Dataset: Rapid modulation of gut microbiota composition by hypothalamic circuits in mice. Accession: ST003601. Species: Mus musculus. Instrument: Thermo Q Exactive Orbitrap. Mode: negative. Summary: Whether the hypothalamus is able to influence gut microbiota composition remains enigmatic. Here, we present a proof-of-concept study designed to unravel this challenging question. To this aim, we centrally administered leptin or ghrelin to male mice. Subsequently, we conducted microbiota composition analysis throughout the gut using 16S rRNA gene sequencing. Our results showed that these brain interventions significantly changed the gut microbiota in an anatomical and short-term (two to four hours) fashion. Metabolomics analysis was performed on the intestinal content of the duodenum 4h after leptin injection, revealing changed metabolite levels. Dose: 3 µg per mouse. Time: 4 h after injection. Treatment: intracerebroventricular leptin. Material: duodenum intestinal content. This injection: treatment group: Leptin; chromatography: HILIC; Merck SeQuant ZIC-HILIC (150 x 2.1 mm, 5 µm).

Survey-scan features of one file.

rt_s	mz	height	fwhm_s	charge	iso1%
785	147.0506	3.0e4	19	-	-
788	248.9221	2.9e5	26	-	-
788	175.0257	2.7e5	39	-	-
788	129.9770	1.8e5	26	-	-
788	181.9482	1.7e5	32	-	-
788	235.9538	1.7e5	23	-	-
788	169.0516	1.3e5	90	-	-
788	229.9376	1.1e5	62	-	-
788	154.9294	9.7e4	32	-	-
788	413.1794	8.2e4	26	-	-
788	301.9062	3.5e4	23	-	-
788	173.0829	3.3e4	35	-	-
791	268.0785	1.2e5	13	-	-
791	133.0209	1.1e5	51	-	-
791	274.1041	7.9e4	13	-	-
791	174.0029	3.6e4	13	-	-
791	255.0295	3.5e4	29	-	-
794	246.1096	3.5e5	10	-	-
794	202.0841	1.9e5	13	-	-
794	119.9482	7.4e4	16	-	-
794	72.9933	7.0e4	74	-	-
794	208.9352	6.7e4	19	-	-
794	189.9324	6.3e4	55	-	-
794	107.9951	4.8e4	77	-	-
794	112.0417	4.3e4	39	-	-
794	142.9829	3.9e4	13	-	-
794	156.0064	3.8e4	23	-	-
798	267.1459	5.7e5	13	-	-
798	90.9812	4.3e5	55	-	-
798	188.0685	4.1e5	13	-	-
798	317.1103	2.2e5	19	-	-
798	180.9740	1.2e5	26	-	-
798	260.0885	1.1e5	36	-	-
798	157.9773	1.0e5	16	-	-
798	217.9923	9.7e4	16	-	-
798	248.9603	6.5e4	23	-	-
798	306.1304	6.3e4	10	-	-
798	258.9156	5.4e4	16	-	-
798	178.9782	4.6e4	29	-	-
798	163.0412	4.1e4	100	-	-
798	84.9437	3.7e4	29	-	-
801	258.0383	3.1e5	10	-	-
801	289.1153	1.9e5	13	-	-
801	113.0499	3.5e4	42	-	-
804	209.0673	6.0e5	29	-	-
804	88.0412	2.6e5	13	-	-
804	90.9830	2.1e5	16	-	-
804	317.0101	2.0e5	22	-	-
804	114.0574	1.7e5	26	-	-
804	154.0587	1.3e5	35	-	-
804	362.0507	1.1e5	10	-	-
804	255.0099	9.7e4	22	-	-
804	127.0526	4.5e4	151	-	-
804	72.0092	3.0e4	39	-	-
807	273.0201	4.5e5	22	-	-
807	333.0592	3.2e5	22	-	-
807	370.0886	2.9e5	19	-	-
807	354.0728	2.3e5	19	-	-
807	75.5269	1.8e5	13	-	-
807	294.0691	6.7e4	16	-	-
807	134.0507	4.0e4	45	-	-
807	386.0623	3.3e4	16	-	-
810	292.0721	2.6e5	16	-	-
810	319.0911	2.5e5	19	-	-
810	78.9583	1.4e5	10	-	-
814	386.0334	5.6e5	13	1	15
814	144.0314	2.6e5	19	-	-
814	102.0206	2.4e5	13	-	-
814	187.1096	1.8e5	35	-	-
814	187.0985	9.2e4	26	-	-
814	627.1932	8.4e4	13	-	-
814	185.0939	7.3e4	42	-	-
814	190.0550	6.1e4	10	-	-
814	73.0297	5.0e4	96	-	-
814	141.0318	4.9e4	38	-	-
814	160.0626	4.8e4	64	-	-
814	311.2229	4.0e4	42	-	-
814	129.0332	3.7e4	26	-	-
814	146.0664	3.6e4	39	-	-
817	262.1042	1.4e5	13	-	-
817	138.9860	1.3e5	13	-	-
817	303.1307	9.1e4	13	-	-
817	313.2385	7.7e4	54	-	-
817	213.1250	4.2e4	196	-	-
817	165.0315	2.9e4	45	-	-
820	202.0842	3.2e5	13	-	-
820	290.0992	1.4e5	13	-	-
820	173.0101	1.2e5	32	-	-
820	66.0098	1.1e5	267	-	-
820	418.1584	1.0e5	19	-	-
820	107.9951	6.3e4	51	-	-
820	156.0062	2.6e4	32	-	-
823	273.1202	3.6e5	13	-	-
823	248.9220	3.1e5	55	-	-
823	164.9581	2.3e5	55	-	-
823	232.9317	1.7e5	64	-	-
823	90.9938	1.5e5	74	-	-
823	159.9663	1.3e5	55	-	-
823	96.0099	8.2e4	61	-	-
823	346.1374	7.3e4	13	-	-
823	113.0258	6.2e4	411	-	-
823	233.9305	5.6e4	55	-	-
823	156.0676	5.1e4	29	-	-
823	94.9726	4.4e4	29	-	-
823	118.0061	4.2e4	35	-	-
823	220.9629	4.1e4	32	-	-
823	228.0645	3.4e4	38	-	-
823	125.0006	3.1e4	26	-	-
826	218.0787	5.1e5	13	-	-
826	259.1045	4.1e5	13	-	-
826	90.9827	2.7e5	26	-	-
826	175.0258	1.9e5	55	-	-
826	322.0446	1.8e5	13	-	-
826	187.9425	1.4e5	61	-	-
826	229.0053	8.2e4	48	-	-
826	194.9472	5.5e4	22	-	-
826	88.0046	5.5e4	148	-	-
826	132.0679	4.2e4	135	-	-
826	144.9246	2.9e4	19	-	-
826	146.0833	2.9e4	32	-	-
830	91.0277	4.2e5	64	-	-
830	140.0131	2.9e5	58	-	-
830	182.9975	1.2e5	42	-	-
830	63.9926	8.1e4	19	-	-
830	435.2361	5.3e4	16	-	-
830	78.9593	5.1e4	26	-	-
830	388.1480	3.3e4	16	-	-
830	216.9290	2.3e4	29	-	-
833	289.1153	1.0e5	22	-	-
833	232.9448	6.7e4	48	-	-
833	130.9586	6.5e4	51	-	-
833	154.9294	6.3e4	29	-	-
833	69.0095	4.6e4	29	-	-
833	159.0674	4.6e4	141	-	-
833	84.9912	3.5e4	29	-	-
833	124.9562	3.5e4	26	-	-
836	90.9810	3.8e5	29	-	-
836	188.0686	2.5e5	13	-	-
836	295.0895	2.4e5	13	-	-
836	91.0286	2.3e5	16	-	-
836	292.1149	1.7e5	16	-	-
836	90.9933	1.2e5	26	-	-
836	248.0777	8.4e4	80	-	-
836	192.0345	8.3e4	68	-	-
836	467.3013	4.5e4	128	-	-
836	174.9478	4.5e4	22	-	-
836	188.9338	3.8e4	45	-	-
839	439.1432	2.0e5	13	-	-
839	433.1688	1.6e5	10	-	-
839	259.0221	4.5e4	45	-	-
839	112.0417	4.3e4	32	-	-
839	145.0155	3.4e4	42	-	-
839	390.8706	3.1e4	35	-	-
842	86.0001	2.7e5	38	-	-
842	320.1098	9.7e4	13	-	-
842	558.0651	8.2e4	32	-	-
842	248.9604	7.5e4	48	-	-
842	403.3071	6.9e4	42	-	-
842	140.0366	6.2e4	132	-	-
842	357.2508	6.1e4	26	-	-
842	208.0000	5.8e4	45	-	-
842	276.0835	4.9e4	16	-	-
842	333.1418	4.5e4	38	-	-
842	237.9504	3.9e4	26	-	-
842	245.9469	2.3e4	35	-	-
846	91.0275	3.9e5	35	-	-
846	158.0582	2.7e5	276	1	8
846	180.9740	1.6e5	51	-	-
846	172.9588	9.8e4	58	-	-
846	349.1368	6.0e4	19	-	-
846	139.0049	4.7e4	100	-	-
846	165.0760	3.2e4	16	-	-
846	236.9536	3.2e4	32	-	-
849	377.1316	2.4e5	13	-	-
849	102.9578	9.4e4	48	-	-
849	254.0154	8.6e4	51	-	-
849	181.9481	8.5e4	51	-	-
849	229.0056	8.3e4	51	-	-
849	281.0740	6.5e4	13	-	-
849	267.9526	4.7e4	48	-	-
849	146.0664	3.9e4	61	-	-
849	210.9321	3.6e4	42	-	-
849	121.0056	3.3e4	22	-	-
849	134.0508	3.2e4	22	-	-
852	218.0787	4.4e5	16	-	-
852	92.0107	9.7e4	61	-	-
852	82.9546	5.2e4	48	-	-
852	143.0362	4.7e4	74	-	-
852	240.9111	4.6e4	48	-	-
852	325.2387	4.0e4	64	-	-
852	185.0133	3.3e4	26	-	-
852	197.8907	2.0e4	22	-	-
855	189.8589	2.1e5	29	-	-
855	565.0481	1.9e5	13	-	-
855	182.9980	1.2e5	61	-	-
855	169.0516	1.1e5	61	-	-
855	174.0030	7.7e4	51	-	-
855	142.9829	5.9e4	51	-	-
855	162.9411	4.8e4	35	-	-
855	82.9466	4.6e4	16	-	-
855	216.8775	4.4e4	23	-	-
855	159.8798	3.3e4	19	-	-
855	224.0416	3.3e4	39	-	-
859	68.9958	4.1e5	39	-	-
859	187.8618	3.5e5	32	-	-
859	91.0280	3.5e5	23	-	-
859	112.9386	2.6e5	13	-	-
859	214.8806	1.0e5	26	-	-
859	135.9722	6.2e4	51	-	-
859	126.0211	5.6e4	52	-	-
859	92.0351	5.3e4	93	-	-
859	134.0009	5.1e4	158	-	-
859	191.8563	4.7e4	26	-	-
859	181.9386	4.5e4	35	-	-
859	170.8720	2.6e4	26	-	-
862	129.9770	4.7e5	48	-	-
862	235.9539	2.9e5	45	-	-
862	217.9923	1.4e5	51	-	-
862	208.9352	1.0e5	45	-	-
862	121.9453	7.1e4	35	-	-
862	197.9639	6.4e4	45	-	-
862	275.0993	5.3e4	16	-	-
862	148.9712	4.5e4	39	-	-
862	144.9246	4.1e4	16	-	-
862	162.9836	3.5e4	23	-	-
862	118.9053	3.4e4	71	-	-
865	160.8431	3.1e5	32	-	-
865	267.1461	2.2e5	13	-	-
865	404.1426	1.8e5	13	-	-
865	119.9483	1.6e5	51	-	-
865	157.9773	1.3e5	51	-	-
865	116.9299	1.0e5	26	-	-
865	194.1042	7.7e4	96	-	-
865	159.9730	7.6e4	45	-	-
865	207.9192	6.0e4	29	-	-
868	90.9809	3.8e5	45	-	-
868	346.1373	2.1e5	13	-	-
868	157.0129	1.6e5	48	-	-
868	203.9373	9.1e4	39	-	-
868	474.1952	6.1e4	19	-	-
868	249.9422	5.6e4	55	-	-
868	84.0097	4.9e4	26	-	-
868	194.9250	4.0e4	77	-	-
868	113.0499	3.7e4	36	-	-
871	130.0632	7.4e4	29	-	-
875	296.0517	2.3e5	32	-	-
875	78.9585	6.3e4	39	-	-
875	450.2863	5.1e4	74	-	-
875	327.0950	3.0e4	58	-	-
875	184.0733	2.6e4	29	-	-
875	199.0729	2.4e4	23	-	-
878	411.1305	7.9e5	16	-	-
878	91.0272	3.8e5	26	-	-
878	218.0360	2.7e5	29	-	-
878	151.0273	2.4e5	254	-	-
878	594.1962	2.0e5	13	-	-
878	122.9866	1.7e5	19	-	-
878	274.0694	1.6e5	16	-	-
878	125.0257	1.2e5	13	-	-
878	428.1207	7.6e4	19	-	-
878	118.0240	7.4e4	42	-	-
878	229.0619	5.5e4	16	-	-
878	507.1182	5.3e4	13	-	-
878	192.0675	5.1e4	112	-	-
878	295.2279	4.9e4	235	-	-
878	173.0576	4.9e4	61	-	-
878	310.9320	4.1e4	106	-	-
878	401.1016	4.1e4	23	-	-
878	178.9782	3.8e4	77	-	-
878	451.2705	3.8e4	16	-	-
878	173.0830	3.7e4	26	-	-
878	220.9628	3.0e4	39	-	-
878	227.1406	2.9e4	48	-	-
878	167.0472	2.7e4	26	-	-
881	156.0676	4.2e4	64	-	-
881	319.1263	3.1e4	19	-	-
884	317.0102	1.2e5	23	-	-
884	479.1175	1.1e5	23	-	-
884	220.0329	7.3e4	26	-	-
884	133.0104	5.7e4	39	-	-
884	306.0415	5.6e4	29	-	-
884	272.0900	5.3e4	19	-	-
884	364.0392	4.6e4	29	-	-
884	373.9946	3.6e4	16	-	-
884	203.0835	3.2e4	16	-	-
888	267.1460	3.2e5	13	-	-
888	155.0474	1.5e5	77	-	-
888	280.0355	1.0e5	29	-	-
888	296.9816	8.5e4	45	-	-
888	91.9909	8.0e4	157	-	-
888	312.9292	3.9e4	26	-	-
891	245.0544	3.0e5	32	-	-
891	117.0571	4.7e4	183	-	-
894	134.0485	7.5e5	466	1	5
894	146.9672	6.3e5	13	-	-
894	129.9770	2.3e5	16	-	-
894	354.1781	1.2e5	19	-	-
894	174.0418	7.5e4	48	-	-
894	453.2862	4.7e4	77	-	-
894	313.0420	4.7e4	26	-	-
894	144.9930	4.6e4	112	-	-
897	130.0886	4.9e5	19	-	-
897	88.0412	2.1e5	16	-	-
897	130.9588	5.7e4	16	-	-
900	148.0450	3.5e5	22	-	-
900	280.0261	3.4e5	22	-	-
900	124.9562	3.8e4	54	-	-
900	343.0218	2.4e4	19	-	-
904	98.9569	5.6e5	16	-	-
904	196.9319	5.6e5	10	-	-
904	132.8691	4.8e5	80	-	-
904	91.0277	4.1e5	67	-	-
904	314.8767	3.3e5	10	-	-
904	377.9936	2.6e5	16	-	-
904	112.9387	7.6e4	16	-	-
904	188.9825	5.4e4	51	-	-
904	229.1560	4.0e4	54	-	-
904	160.0625	3.9e4	45	-	-
904	239.0777	3.9e4	45	-	-
907	174.9384	5.9e5	13	-	-
907	194.9372	3.6e5	16	-	-
907	336.8589	1.5e5	16	-	-
907	182.9977	1.1e5	74	-	-
907	232.8835	1.1e5	13	-	-
907	218.9058	9.4e4	13	-	-
907	399.9756	6.6e4	13	-	-
907	348.0139	5.4e4	29	-	-
907	130.0634	4.9e4	51	-	-
907	82.9466	3.6e4	48	-	-
910	164.9485	4.3e5	29	-	-
910	237.8884	2.4e5	16	1	23
910	232.9319	1.5e5	48	-	-
910	159.9663	1.4e5	26	-	-
910	124.9852	1.4e5	29	-	-
910	292.1665	1.3e5	13	-	-
910	191.0204	9.9e4	16	-	-
910	88.9886	7.7e4	186	-	-
910	192.9484	6.5e4	19	-	-
910	267.9526	5.4e4	35	-	-
910	216.9193	4.9e4	29	-	-
913	181.9386	3.4e5	29	-	-
913	134.8664	2.3e5	83	-	-
913	187.9426	1.4e5	61	-	-
913	186.9303	1.0e5	29	-	-
913	154.9199	8.0e4	35	-	-
913	233.9304	5.3e4	61	-	-
913	69.0095	4.3e4	42	-	-
913	115.0162	4.0e4	16	-	-
913	190.0189	3.8e4	19	-	-
913	155.8754	2.8e4	51	-	-
916	248.9219	3.0e5	26	-	-
916	90.9803	2.9e5	22	-	-
916	132.0314	2.0e5	29	-	-
916	228.9992	1.6e5	26	-	-
916	286.1882	9.6e4	19	-	-
916	114.9911	4.5e4	19	-	-
920	91.0265	1.6e5	26	-	-
920	91.0192	8.5e4	54	-	-
920	255.0294	3.5e4	19	-	-
920	450.2864	2.7e4	42	-	-
920	257.8195	2.6e4	32	-	-
923	90.9811	4.0e5	58	-	-
923	175.0258	1.7e5	58	-	-
923	317.1256	1.0e5	13	-	-
923	135.9722	5.8e4	29	-	-
923	129.0323	3.6e4	35	-	-
926	157.9773	1.4e5	54	-	-
926	130.9585	9.2e4	51	-	-
926	88.0413	8.3e4	35	-	-
926	445.0533	5.0e4	26	-	-
926	329.2195	4.7e4	35	-	-
926	780.3281	3.6e4	22	-	-
926	126.9063	3.2e4	42	-	-
929	315.2038	2.2e5	22	-	-
929	258.9156	7.4e4	48	-	-
929	178.9782	4.5e4	35	-	-
929	666.1632	2.6e4	38	-	-
932	68.9958	3.4e5	64	-	-
932	258.1819	2.4e5	16	-	-
932	221.9034	3.6e4	45	-	-
936	136.8644	1.5e5	77	-	-
936	188.9339	4.7e4	32	-	-
936	212.8854	3.7e4	35	-	-
936	236.0052	3.2e4	45	-	-
936	224.9091	2.8e4	26	-	-
939	62.9853	4.6e4	58	-	-
939	183.0565	2.2e4	22	-	-
942	140.9873	3.7e5	163	-	-
942	159.8798	1.2e5	48	-	-
942	164.9581	8.8e4	51	-	-
942	148.9713	6.4e4	45	-	-
942	161.8769	6.2e4	45	-	-
942	88.0046	5.5e4	147	-	-
942	141.8691	4.5e4	45	-	-
942	236.9537	3.7e4	26	-	-
942	116.0730	3.2e4	16	-	-
942	183.0052	2.9e4	26	-	-
945	214.8806	4.2e5	48	-	-
945	164.8371	2.7e5	48	-	-
945	157.0129	1.5e5	51	-	-
